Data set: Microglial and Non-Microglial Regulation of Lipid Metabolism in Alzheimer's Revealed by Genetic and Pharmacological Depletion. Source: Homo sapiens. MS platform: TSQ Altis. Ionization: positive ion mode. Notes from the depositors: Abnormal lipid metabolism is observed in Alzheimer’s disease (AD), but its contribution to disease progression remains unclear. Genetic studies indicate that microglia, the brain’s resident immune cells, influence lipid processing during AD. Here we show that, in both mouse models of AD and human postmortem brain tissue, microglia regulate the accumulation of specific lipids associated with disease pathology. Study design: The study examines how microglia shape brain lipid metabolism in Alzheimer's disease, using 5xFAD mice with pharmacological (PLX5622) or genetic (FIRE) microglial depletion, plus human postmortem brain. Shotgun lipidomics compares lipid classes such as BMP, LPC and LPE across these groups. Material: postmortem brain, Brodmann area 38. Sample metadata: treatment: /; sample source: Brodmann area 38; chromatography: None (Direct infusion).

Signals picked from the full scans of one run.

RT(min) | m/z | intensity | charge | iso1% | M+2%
0.64 | 202.0 | 2.5e5 | - | - | -
0.64 | 230.1 | 2.1e5 | - | - | -
0.64 | 572.3 | 2.1e5 | - | - | -
0.64 | 548.6 | 1.1e5 | - | - | -
0.64 | 550.4 | 9.4e4 | - | - | -
0.64 | 549.3 | 9.3e4 | - | - | -
0.65 | 289.1 | 8.7e5 | - | - | -
0.65 | 329.1 | 6.1e5 | 1 | 10 | -
0.65 | 595.3 | 5.6e5 | - | - | -
0.65 | 567.3 | 5.3e5 | 1 | 37 | -
0.65 | 444.3 | 4.3e5 | - | - | -
0.65 | 270.2 | 4.0e5 | - | - | -
0.65 | 300.2 | 3.6e5 | - | - | -
0.65 | 234.1 | 3.4e5 | - | - | -
0.65 | 445.2 | 3.2e5 | - | - | -
0.65 | 516.3 | 2.9e5 | 1 | 36 | -
0.65 | 376.3 | 2.6e5 | - | - | -
0.65 | 316.1 | 2.6e5 | - | - | -
0.65 | 288.3 | 2.5e5 | - | - | -
0.65 | 397.2 | 2.5e5 | 1 | 15 | -
0.65 | 317.0 | 2.2e5 | - | - | -
0.65 | 408.1 | 2.1e5 | - | - | -
0.65 | 206.1 | 2.0e5 | - | - | -
0.65 | 328.2 | 1.7e5 | - | - | -
0.65 | 462.1 | 1.6e5 | - | - | -
0.67 | 366.1 | 5.4e6 | 1 | 23 | 9
0.67 | 284.0 | 2.7e6 | 1 | 28 | -
0.67 | 213.1 | 1.4e6 | - | - | -
0.67 | 303.2 | 8.6e5 | - | - | -
0.67 | 350.2 | 8.1e5 | - | - | -
0.67 | 214.1 | 7.9e5 | - | - | -
0.67 | 304.2 | 7.0e5 | - | - | -
0.67 | 496.4 | 3.9e5 | - | - | -
0.67 | 529.3 | 3.5e5 | 1 | 37 | -
0.67 | 215.0 | 2.8e5 | - | - | -
0.67 | 421.2 | 2.0e5 | 1 | 26 | -
0.67 | 461.2 | 1.8e5 | - | - | -
0.68 | 400.1 | 1.3e6 | 1 | 23 | -
0.68 | 563.5 | 7.2e5 | 1 | 38 | 12
0.68 | 434.2 | 6.5e5 | 1 | 14 | 11
0.68 | 599.4 | 5.7e5 | - | - | -
0.68 | 341.2 | 5.1e5 | 1 | 11 | -
0.68 | 427.2 | 4.2e5 | 1 | 18 | -
0.68 | 457.2 | 4.1e5 | 1 | 10 | 12
0.68 | 319.2 | 3.9e5 | - | - | -
0.68 | 570.3 | 2.0e5 | 1 | 47 | -
0.68 | 320.1 | 1.6e5 | - | - | -
0.68 | 487.2 | 1.5e5 | 1 | 26 | -
0.68 | 352.1 | 1.2e5 | - | - | -
0.68 | 592.0 | 1.1e5 | - | - | -
0.68 | 318.1 | 1.0e5 | - | - | -
0.69 | 323.2 | 8.6e5 | 1 | 14 | -
0.69 | 379.3 | 7.8e5 | 1 | 24 | -
0.69 | 246.0 | 5.9e5 | - | - | -
0.69 | 210.0 | 4.8e5 | - | - | -
0.69 | 361.2 | 4.6e5 | 1 | 19 | -
0.69 | 363.2 | 4.4e5 | - | - | -
0.69 | 406.3 | 3.9e5 | - | - | -
0.69 | 410.2 | 3.2e5 | - | - | -
0.69 | 582.3 | 2.9e5 | 1 | 35 | -
0.69 | 453.3 | 2.2e5 | 1 | 37 | -
0.69 | 507.3 | 2.0e5 | - | - | -
0.69 | 411.1 | 1.9e5 | 1 | 38 | -
0.69 | 345.2 | 1.6e5 | - | - | -
0.69 | 573.3 | 1.6e5 | - | - | -
0.69 | 506.4 | 1.5e5 | - | - | -
0.69 | 514.3 | 1.5e5 | - | - | -
0.69 | 572.8 | 1.4e5 | - | - | -
0.69 | 537.4 | 1.3e5 | - | - | -
0.69 | 346.1 | 1.2e5 | - | - | -
0.69 | 347.1 | 1.1e5 | - | - | -
0.71 | 537.2 | 8.8e5 | 1 | 57 | 16
0.71 | 253.1 | 8.1e5 | 1 | 16 | -
0.71 | 381.1 | 5.7e5 | 1 | 11 | 9
0.71 | 269.0 | 4.0e5 | - | - | -
0.71 | 437.2 | 3.2e5 | - | - | -
0.71 | 476.3 | 2.8e5 | - | - | -
0.71 | 250.1 | 2.3e5 | - | - | -
0.71 | 587.4 | 2.0e5 | - | - | -
0.71 | 252.1 | 1.8e5 | - | - | -
0.71 | 518.2 | 1.6e5 | - | - | -
0.71 | 561.4 | 1.3e5 | - | - | -
0.71 | 562.2 | 1.1e5 | - | - | -
0.71 | 515.3 | 1.0e5 | - | - | -
0.72 | 233.0 | 2.0e6 | - | - | -
0.72 | 277.2 | 4.3e5 | - | - | -
0.72 | 325.1 | 4.2e5 | 1 | 32 | -
0.72 | 418.3 | 3.5e5 | 1 | 31 | -
0.72 | 278.1 | 3.1e5 | - | - | -
0.72 | 317.1 | 3.0e5 | - | - | -
0.72 | 236.0 | 1.7e5 | - | - | -
0.72 | 512.3 | 1.6e5 | 1 | 48 | -
0.72 | 489.2 | 1.2e5 | 1 | 16 | -
0.72 | 510.4 | 1.2e5 | - | - | -
0.73 | 407.4 | 5.5e5 | - | - | -
0.73 | 409.2 | 5.4e5 | - | - | -
0.73 | 351.1 | 5.3e5 | - | - | -
0.73 | 350.2 | 4.7e5 | - | - | -
0.73 | 408.2 | 4.5e5 | - | - | -
0.73 | 556.0 | 1.5e5 | - | - | -
0.73 | 552.2 | 1.1e5 | - | - | -
0.75 | 261.0 | 1.0e7 | - | - | -
0.75 | 321.1 | 1.6e6 | 1 | 24 | 12
0.75 | 363.2 | 1.1e6 | 1 | 31 | -
0.75 | 301.1 | 1.1e6 | - | - | -
0.75 | 281.1 | 6.7e5 | - | - | -
0.75 | 309.1 | 6.4e5 | 1 | 8 | -
0.75 | 234.0 | 6.1e5 | - | - | -
0.75 | 355.1 | 3.8e5 | 1 | 11 | -
0.75 | 526.3 | 3.7e5 | 1 | 7 | -
0.75 | 354.1 | 2.7e5 | - | - | -
0.75 | 502.3 | 1.5e5 | 1 | 39 | -
0.75 | 391.1 | 1.3e5 | - | - | -
0.75 | 391.9 | 1.3e5 | - | - | -
0.75 | 362.5 | 1.0e5 | - | - | -
0.75 | 452.3 | 9.4e4 | - | - | -
0.80 | 327.1 | 3.6e5 | - | - | -
0.80 | 332.2 | 3.4e5 | - | - | -
0.80 | 326.3 | 1.2e5 | - | - | -
0.83 | 599.5 | 1.0e5 | - | - | -
